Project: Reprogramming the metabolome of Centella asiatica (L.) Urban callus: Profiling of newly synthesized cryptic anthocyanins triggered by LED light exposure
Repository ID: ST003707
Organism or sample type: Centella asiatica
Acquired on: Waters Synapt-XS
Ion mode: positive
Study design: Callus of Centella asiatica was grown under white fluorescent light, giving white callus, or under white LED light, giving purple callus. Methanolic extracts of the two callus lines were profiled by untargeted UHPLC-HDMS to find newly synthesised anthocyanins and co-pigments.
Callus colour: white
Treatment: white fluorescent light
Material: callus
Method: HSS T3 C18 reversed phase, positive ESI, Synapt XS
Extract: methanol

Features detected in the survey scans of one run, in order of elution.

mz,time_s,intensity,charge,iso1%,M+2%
650.209,565,3.5e2,1,44,-
548.165,565,3.4e2,2,59,-
199.198,565,2.1e2,-,-,-
693.270,565,2.0e2,-,-,-
194.134,565,1.9e2,-,-,-
280.121,566,2.3e2,-,-,-
348.308,566,2.4e2,-,-,-
351.196,567,3.6e2,-,-,-
520.379,567,3.6e2,-,-,-
303.072,567,2.4e2,-,-,-
585.177,567,4.0e2,1,42,-
247.189,567,3.8e2,-,-,-
520.386,567,3.4e2,-,-,-
541.693,567,1.9e2,-,-,-
289.180,567,4.0e2,-,-,-
355.135,567,3.7e2,1,35,-
600.320,568,3.0e2,-,-,-
354.316,568,2.9e2,-,-,-
347.183,568,3.8e2,1,36,-
679.225,568,2.6e2,-,-,-
507.302,568,2.0e2,-,-,-
503.258,568,4.1e2,-,-,-
348.302,568,2.4e2,-,-,-
506.801,569,2.1e2,-,-,-
534.338,569,3.0e2,-,-,-
625.211,569,2.3e2,-,-,-
339.614,569,2.0e2,-,-,-
174.143,569,2.1e2,-,-,-
1055.349,569,2.1e2,1,84,40
1050.408,569,1.9e2,1,53,30
539.166,569,4.9e2,-,-,-
1055.323,569,2.3e2,1,58,33
354.321,570,2.5e2,-,-,-
354.311,570,2.4e2,-,-,-
337.123,570,4.4e2,-,-,-
204.125,570,3.9e2,-,-,-
1033.367,570,2.3e2,1,64,24
1033.328,570,2.2e2,1,48,-
669.303,570,2.6e2,1,47,-
200.010,570,2.3e2,-,-,-
692.290,571,2.6e2,1,59,-
497.213,571,5.3e2,1,28,-
387.178,571,2.6e2,-,-,-
669.290,571,2.6e2,1,34,-
923.291,571,1.9e2,-,-,-
441.143,572,5.8e2,-,-,-
1205.383,572,3.6e2,-,-,-
535.149,572,3.0e2,-,-,-
1119.365,572,2.1e2,-,-,-
683.289,572,2.1e2,1,62,-
667.295,572,1.9e2,-,-,-
922.317,572,4.8e2,-,-,-
1205.331,572,2.2e2,1,77,25
1222.442,572,2.0e2,-,-,-
465.139,573,2.1e2,-,-,-
620.216,573,2.1e2,1,64,-
923.313,573,2.5e2,-,-,-
249.083,574,3.3e2,-,-,-
319.168,574,6.4e2,1,16,-
429.208,574,2.7e2,-,-,-
479.141,574,2.1e2,-,-,-
398.251,574,2.0e2,-,-,-
497.161,574,1.9e2,-,-,-
229.098,574,2.8e2,-,-,-
280.125,574,2.0e2,-,-,-
290.113,575,3.6e2,-,-,-
249.080,575,3.0e2,-,-,-
691.297,575,2.1e2,-,-,-
548.681,575,2.1e2,2,55,-
691.279,575,2.0e2,1,63,-
280.121,576,2.8e2,-,-,-
555.166,576,2.2e2,-,-,-
449.152,576,4.5e2,1,30,-
736.235,576,3.4e2,-,-,-
890.279,576,3.1e2,1,50,-
535.158,577,5.1e2,-,-,-
548.167,577,3.9e2,1,30,-
600.309,577,3.1e2,1,29,-
388.195,577,2.2e2,-,-,-
605.270,577,2.2e2,-,-,-
354.311,577,2.0e2,-,-,-
600.333,577,2.2e2,-,-,-
267.145,577,1.9e2,-,-,-
704.193,577,2.3e2,-,-,-
286.181,577,6.9e2,1,29,-
693.268,577,2.5e2,-,-,-
660.257,577,2.4e2,-,-,-
200.007,578,3.1e2,-,-,-
654.323,578,2.5e2,1,49,-
584.701,578,2.2e2,-,-,-
654.300,578,5.1e2,1,49,16
551.157,578,2.9e2,1,39,-
387.145,578,2.1e2,-,-,-
538.180,578,2.0e2,-,-,-
354.317,579,3.9e2,-,-,-
401.197,579,2.1e2,-,-,-
191.012,579,2.0e2,-,-,-
590.247,579,2.9e2,1,27,-
548.670,579,2.6e2,-,-,-
538.167,579,2.5e2,-,-,-
